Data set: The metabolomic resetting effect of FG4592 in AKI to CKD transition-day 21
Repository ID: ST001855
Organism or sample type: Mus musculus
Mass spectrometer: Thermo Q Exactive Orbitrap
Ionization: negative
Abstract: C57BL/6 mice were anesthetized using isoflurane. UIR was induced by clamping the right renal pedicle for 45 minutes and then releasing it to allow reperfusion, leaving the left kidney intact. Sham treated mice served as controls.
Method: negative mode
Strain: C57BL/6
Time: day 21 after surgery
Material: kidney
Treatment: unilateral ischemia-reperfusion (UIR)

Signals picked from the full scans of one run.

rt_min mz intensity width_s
2.99 150.041 4.2e4 3
2.99 132.029 4.2e4 8
3.00 136.027 2.9e5 3
3.00 206.045 6.4e4 23
3.00 187.002 4.9e4 9
3.01 115.919 2.1e5 11
3.01 187.108 3.9e4 11
3.01 203.018 6.8e4 5
3.01 329.157 3.8e4 3
3.01 92.024 3.7e4 4
3.01 448.082 3.6e4 5
3.02 234.956 5.4e5 4
3.02 244.068 5.2e5 5
3.02 136.027 4.4e5 2
3.02 160.975 3.8e5 2
3.02 117.018 2.4e5 12
3.02 171.007 1.9e5 3
3.02 203.005 1.3e5 5
3.02 140.985 1.2e5 80
3.02 249.012 1.1e5 4
3.02 316.999 6.8e4 6
3.02 260.045 6.0e4 5
3.02 173.004 5.7e4 3
3.02 264.989 4.0e4 3
3.02 334.101 3.9e4 3
3.02 232.962 3.7e4 3
3.02 235.956 3.6e4 3
3.03 137.023 2.5e5 15
3.03 104.042 9.5e4 31
3.03 476.094 8.7e4 7
3.03 230.012 5.0e4 8
3.03 150.041 4.9e4 3
3.03 181.036 4.3e4 5
3.03 96.959 3.8e4 3
3.03 196.984 3.5e4 3
3.03 362.992 3.5e4 6
3.03 166.043 3.3e4 9
3.05 104.034 2.9e5 8
3.05 130.050 2.6e5 4
3.05 263.044 2.0e5 9
3.05 265.041 6.7e4 8
3.05 290.064 5.0e4 7
3.05 137.890 4.1e4 10
3.06 122.023 4.9e5 61
3.07 101.023 8.9e5 3
3.07 210.931 3.3e4 7
3.07 201.124 3.3e4 18
3.09 130.050 2.3e5 4
3.09 188.092 6.1e4 12
3.13 160.975 4.4e5 21
3.14 151.025 8.7e5 8
3.16 273.960 3.3e4 61
3.18 274.957 3.9e4 51
3.19 104.034 2.7e5 2
3.19 147.029 1.1e5 4
3.20 134.893 8.5e5 1
3.21 116.070 6.0e5 3
3.21 118.925 4.3e4 71
3.22 137.023 2.4e5 3
3.22 262.130 6.1e4 18
3.23 117.018 2.4e5 5
3.23 112.984 4.3e5 16
3.23 87.007 3.9e5 6
3.23 131.034 2.2e5 54
3.23 227.067 2.0e5 23
3.23 135.044 1.0e5 38
3.24 311.029 6.4e4 18
3.24 159.978 3.5e5 9
3.24 137.023 2.3e5 2
3.24 381.054 5.0e4 21
3.24 142.050 2.7e5 37
3.25 273.073 1.6e5 21
3.25 135.893 1.0e5 6
3.25 303.051 5.4e4 13
3.25 130.982 6.1e5 8
3.25 147.029 9.7e4 1
3.26 82.953 1.5e5 3
3.26 263.023 4.3e4 7
3.26 134.893 8.7e5 6
3.26 351.035 4.5e4 14
3.27 91.002 1.3e5 15
3.28 151.025 5.0e5 2
3.28 104.034 2.6e5 7
3.28 145.097 1.4e5 5
3.28 248.023 7.0e4 8
3.28 137.023 2.5e5 6
3.29 205.035 5.8e4 6
3.31 192.911 1.5e5 110
3.31 256.920 5.1e4 26
3.32 151.025 4.4e5 2
3.32 196.903 1.2e5 108
3.32 167.045 3.4e4 14
3.33 337.045 3.7e4 7
3.34 104.034 2.5e5 6
3.34 342.120 2.3e5 6
3.35 116.070 5.9e5 5
3.35 151.025 4.0e5 6
3.35 96.968 1.2e5 4
3.35 252.088 4.2e4 7
3.36 117.018 2.2e5 3
